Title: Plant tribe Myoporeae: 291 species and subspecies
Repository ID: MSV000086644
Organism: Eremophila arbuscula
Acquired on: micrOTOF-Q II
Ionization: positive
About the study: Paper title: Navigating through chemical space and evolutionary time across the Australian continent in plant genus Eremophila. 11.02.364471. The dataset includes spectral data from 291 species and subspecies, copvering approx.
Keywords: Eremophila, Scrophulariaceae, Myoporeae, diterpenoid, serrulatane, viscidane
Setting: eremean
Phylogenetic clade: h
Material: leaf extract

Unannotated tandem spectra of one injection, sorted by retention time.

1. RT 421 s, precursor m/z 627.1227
strong (>30%): 163.039 303.053
medium (5-30%): 164.040 181.050 304.055 307.082 325.089
weak (<5%): 135.043 166.075 177.055 295.112 379.076

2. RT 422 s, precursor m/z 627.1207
strong (>30%): 163.038
medium (5-30%): 164.040 181.048 303.049 304.050 307.086 325.089
weak (<5%): 250.090 325.140

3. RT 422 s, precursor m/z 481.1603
strong (>30%): 105.033 179.069 197.084 249.073 267.085
medium (5-30%): 81.038 85.031 106.038 109.027 123.041 127.037 145.043 149.062 151.072 177.056 195.067 198.106 231.059 317.080

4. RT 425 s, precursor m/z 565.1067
strong (>30%): 317.065
medium (5-30%): 73.025 85.031 109.029 127.040 145.050 159.030 177.055 231.058 318.071
weak (<5%): 69.035 81.030 85.069 87.007 105.018 123.124 319.087 437.294

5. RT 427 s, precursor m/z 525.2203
strong (>30%): 177.054
medium (5-30%): 93.069 121.067 121.101 123.079 125.056 127.038 131.054 133.072 145.040 149.096 149.153 151.075 169.084 170.089 173.046 178.058 179.068 281.193 293.135 311.149 339.112

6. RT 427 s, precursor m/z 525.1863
strong (>30%): 151.076 177.054
medium (5-30%): 81.068 119.089 121.100 123.081 125.060 127.039 149.096 169.088 173.049 177.115 178.056 179.068 187.117 207.040 295.171 311.170
weak (<5%): 83.049 95.085 109.060 117.031 126.060 129.056 142.028 145.056 152.071 152.095 191.052 195.075 338.115 389.398

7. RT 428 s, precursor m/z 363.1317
strong (>30%): 177.055
medium (5-30%): 83.048 95.088 123.080 125.060 145.032 151.075 169.085 178.056
weak (<5%): 81.069 91.051 93.070 105.071 109.068 127.073 152.083 196.066 345.282 345.322

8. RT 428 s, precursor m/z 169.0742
strong (>30%): 83.049
medium (5-30%): 67.051 77.037 79.053 81.035 81.068 82.073 84.052 95.085 105.069
weak (<5%): 66.050 95.050 111.041

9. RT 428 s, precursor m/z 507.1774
strong (>30%): 151.075 177.055
medium (5-30%): 105.068 109.069 123.078 125.062 127.048 131.052 133.065 134.063 169.093 178.056 313.127 321.109 339.105

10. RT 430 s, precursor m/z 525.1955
strong (>30%): 151.076 169.086 177.055
medium (5-30%): 81.070 93.071 107.085 121.100 123.078 125.059 127.038 149.096 152.079 178.057 197.075 293.128 311.149 311.188 313.127 339.106
weak (<5%): 79.054 83.050 95.086 105.069 109.033 109.065 127.110 129.055 145.037 167.109 170.096 179.068 191.055 195.067 255.091 295.124 341.148

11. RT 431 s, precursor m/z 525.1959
strong (>30%): 151.076 169.085 177.055
medium (5-30%): 79.054 81.068 93.068 107.089 109.064 121.100 123.080 125.060 127.039 129.057 133.067 149.097 152.081 173.047 178.058 179.070 195.058 311.147 313.142
weak (<5%): 83.052 85.031 95.086 109.030 127.074 145.032 151.128 167.111 170.090 191.058 293.136 321.103 331.138 339.108

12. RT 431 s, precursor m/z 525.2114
strong (>30%): 151.075 169.087 177.056
medium (5-30%): 79.055 81.073 93.070 95.084 107.085 109.067 121.102 123.080 125.060 127.039 145.045 149.098 152.079 173.044 178.060 179.071 195.066 197.079 293.138 311.152 313.123 339.099
weak (<5%): 124.085 133.066 138.067 167.104 170.092 191.059 273.086 275.128 295.126 331.136 363.187

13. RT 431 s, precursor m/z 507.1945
strong (>30%): 151.075 177.055
medium (5-30%): 67.056 79.056 81.070 105.074 109.036 109.062 121.102 123.079 125.061 133.064 145.052 152.078 169.086 170.084 173.053 178.056 179.065 195.069 197.100 293.150 313.125 321.086 339.094

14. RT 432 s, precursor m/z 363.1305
strong (>30%): 177.054
medium (5-30%): 95.085 109.066 123.079 125.057 145.027 151.075 178.057
weak (<5%): 67.053 79.052 80.062 81.069 83.049 91.056 93.069 105.069 117.041 124.082 125.095 126.063 133.065 146.037 149.074 152.074 169.086 170.088 176.963 177.142 178.108 179.131 195.061 345.298

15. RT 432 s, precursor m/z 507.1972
strong (>30%): 125.059 177.054
medium (5-30%): 79.056 93.071 105.070 109.030 121.099 123.082 123.118 127.037 127.076 133.064 145.027 149.086 151.080 159.115 169.091 175.097 178.055 197.076 220.164 293.130 311.150 313.129

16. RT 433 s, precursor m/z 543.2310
strong (>30%): 121.100 149.097 169.088 169.123 177.054 311.149
medium (5-30%): 79.053 81.070 93.071 107.084 122.108 123.081 123.116 124.083 127.037 133.063 150.102 151.074 151.107 167.104 175.038 178.065 179.070 195.061 197.081 215.089 293.139 294.147 312.150 313.167 327.157 331.174 341.121 345.166 489.214 507.238

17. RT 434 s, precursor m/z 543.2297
strong (>30%): 121.100 149.096 167.107 169.122 177.055 179.070 311.150
medium (5-30%): 79.058 93.071 94.077 99.046 107.085 122.103 123.078 123.116 125.057 127.039 139.111 150.098 151.073 151.110 169.085 175.042 178.057 195.062 197.079 215.098 293.137 312.151 313.152 331.178 341.118 345.176 489.213 490.216 507.225

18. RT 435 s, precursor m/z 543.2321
strong (>30%): 121.101 149.095 167.107 169.124 177.054 179.070 311.148
medium (5-30%): 81.069 93.070 95.081 105.072 107.083 111.042 122.104 123.080 123.117 127.040 149.062 151.079 151.110 168.108 169.086 170.126 175.037 195.067 197.082 215.090 293.138 294.137 312.151 327.156 331.176 489.205 489.282 507.240 508.212

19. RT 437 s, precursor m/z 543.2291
strong (>30%): 121.101 149.096 167.109 169.122 177.054 179.071
medium (5-30%): 79.054 81.070 93.070 95.086 107.084 119.085 122.102 123.117 127.040 139.112 145.050 149.061 150.098 151.109 170.125 175.037 178.057 195.063 197.079 293.137 311.148 312.144 313.170 327.159 329.167 331.176 345.168 489.213 507.221 508.218

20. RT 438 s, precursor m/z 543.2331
strong (>30%): 121.101 123.117 149.096 167.107 169.122 177.054 179.069 197.080
medium (5-30%): 81.069 85.033 93.069 105.069 107.084 109.029 109.061 119.086 122.106 127.036 139.111 149.058 151.078 151.111 168.112 170.123 175.038 180.073 195.062 283.156 293.144 311.146 327.162 331.171 341.135 345.171 489.211 507.225

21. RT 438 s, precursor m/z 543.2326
strong (>30%): 121.101 149.097 167.108 169.123 177.055 179.071 197.079
medium (5-30%): 81.070 93.069 95.085 107.082 109.028 109.066 119.085 122.106 123.117 125.063 127.041 139.115 145.053 150.099 151.110 161.056 195.063 215.088 247.130 275.128 293.137 311.151 313.163 327.158 331.174 341.126 345.165 489.235 507.231

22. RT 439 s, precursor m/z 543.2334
strong (>30%): 121.101 149.098 167.106 177.056 179.070 197.080 311.148
medium (5-30%): 81.069 93.072 95.086 107.085 109.067 122.105 123.118 127.042 129.054 139.114 145.051 150.102 151.073 151.112 165.091 168.118 169.123 170.120 175.039 178.052 195.064 275.128 293.144 327.159 329.157 331.174 345.168 489.224 507.234

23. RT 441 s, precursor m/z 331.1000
strong (>30%): 131.049
medium (5-30%): 81.072 91.052 119.048 132.050 137.057 165.055
weak (<5%): 67.053 95.087 129.078

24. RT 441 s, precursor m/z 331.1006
strong (>30%): 131.048
medium (5-30%): 81.068 91.055 97.027 103.053 107.049 109.062 119.048 131.008 132.049 137.059 165.054

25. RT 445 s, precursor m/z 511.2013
strong (>30%): 131.049 177.053
medium (5-30%): 85.054 153.124 163.041 177.898 178.058 201.028 293.099 309.099 339.106
weak (<5%): 123.043 137.108 147.046

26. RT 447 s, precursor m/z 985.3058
strong (>30%): 293.100
medium (5-30%): 131.048 294.106
weak (<5%): 177.059 183.072 275.091 276.094 295.110 311.107 313.100 458.169 475.161 476.157

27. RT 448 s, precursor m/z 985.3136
strong (>30%): 293.101
medium (5-30%): 131.050 294.106
weak (<5%): 132.053 165.053 183.070 275.091 295.111 311.114 475.160 476.153

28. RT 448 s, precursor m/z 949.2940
strong (>30%): 131.051 293.100 457.153
medium (5-30%): 123.040 165.054 275.094 276.082 294.101 347.115 365.125 397.109 439.142 458.153 475.161 597.195 597.287 621.208 639.209 640.218 641.223 657.211 658.190 749.249 932.248 932.319
weak (<5%): 134.877 183.068 184.063 197.078 295.132 303.086 440.137 459.170 658.287 949.302

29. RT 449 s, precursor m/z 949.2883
strong (>30%): 131.048 293.100 457.150
medium (5-30%): 81.071 147.043 165.055 183.068 275.088 291.088 294.108 347.111 439.168 458.153 459.158 475.158 597.207 598.203 621.202 639.215 640.228 657.214 749.230 931.286 931.352 949.277
weak (<5%): 127.041 276.094 287.083 365.133 397.119 424.196 658.234 914.309 931.227

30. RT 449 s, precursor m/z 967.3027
strong (>30%): 293.099
medium (5-30%): 131.048 275.089 294.103 457.144 475.169 639.220 657.219 658.198 749.228
weak (<5%): 111.043 147.045 164.045 165.056 183.066 305.158 315.173 347.124 397.152 439.129 455.167 458.140 458.183 579.155 597.191 621.358 640.226 854.495 914.311 949.300

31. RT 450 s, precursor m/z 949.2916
strong (>30%): 131.051 293.103 457.146
medium (5-30%): 131.112 147.041 165.052 183.069 275.089 294.100 295.103 347.115 365.116 397.124 415.148 439.130 457.247 457.341 458.140 473.139 475.163 476.168 478.141 597.197 598.182 621.211 621.289 639.199 639.304 640.212 657.207 657.282 749.222 871.251 931.279 931.361 949.280

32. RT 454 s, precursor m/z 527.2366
strong (>30%): 131.050 177.056
medium (5-30%): 103.054 149.056 151.109 153.124 169.129 177.098 178.060 179.071 219.050 329.179 331.070 339.102 509.239
weak (<5%): 81.069 123.116 123.143 151.076 195.068 197.082 327.155 343.147 427.214

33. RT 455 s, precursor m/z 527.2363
strong (>30%): 131.048 177.055
medium (5-30%): 81.068 123.118 132.055 169.125 179.070 195.062 293.091 327.162 329.175 331.074 347.183 509.242
weak (<5%): 69.035 133.113 135.052 135.115 150.060 153.106 161.065 163.034 178.058 195.178 197.087 293.283 321.085 330.181 331.172 331.226 339.103 347.232 367.072

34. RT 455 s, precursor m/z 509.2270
strong (>30%): 131.049
medium (5-30%): 81.068 85.029 93.070 97.027 109.027 123.116 127.038 132.053 145.051 149.058 155.027 165.056 177.061 179.069 183.017 201.041 243.130 293.098
weak (<5%): 133.071

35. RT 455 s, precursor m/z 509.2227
strong (>30%): 131.049
medium (5-30%): 69.035 85.027 97.033 103.054 127.041 132.050 149.060 155.027 169.124 179.068 183.017 293.103
weak (<5%): 81.068 87.044 137.058 165.045 177.058 201.029 221.122 329.181

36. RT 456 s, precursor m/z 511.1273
strong (>30%): 131.050
medium (5-30%): 85.028 99.045 127.038 132.054 149.059 155.026 177.056 183.022
weak (<5%): 69.035 81.031 81.070 97.029 103.058 109.067 119.050 137.064 145.048 159.088 179.070 201.025 293.108 322.105 329.195

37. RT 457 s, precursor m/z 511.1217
strong (>30%): 131.049
medium (5-30%): 69.031 85.026 97.026 103.052 127.038 132.053 149.061 155.027 177.053 183.023 293.101
weak (<5%): 81.032 99.047 119.056 123.129 133.090 145.056 147.038 157.041 163.036 171.146 178.063 179.068 185.020 201.030 219.035 331.158 431.939

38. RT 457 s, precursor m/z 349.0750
strong (>30%): 131.049
medium (5-30%): 103.052 132.051
weak (<5%): 91.050 104.057 109.081

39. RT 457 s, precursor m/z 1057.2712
strong (>30%): 131.049 293.101 331.073 349.083
medium (5-30%): 132.055 149.054 219.040 275.083 294.102 311.110 332.077 333.071 350.089 367.089 423.146
weak (<5%): 177.054 257.082 295.106 312.105 333.178 334.071 351.087 441.151 493.120 511.121 527.242 529.153 741.497 981.885

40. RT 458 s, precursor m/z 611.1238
strong (>30%): 147.044
medium (5-30%): 148.047 165.056 291.082 303.050 309.093
weak (<5%): 91.052 119.047 163.051 287.060 292.086 302.994 304.051 310.102
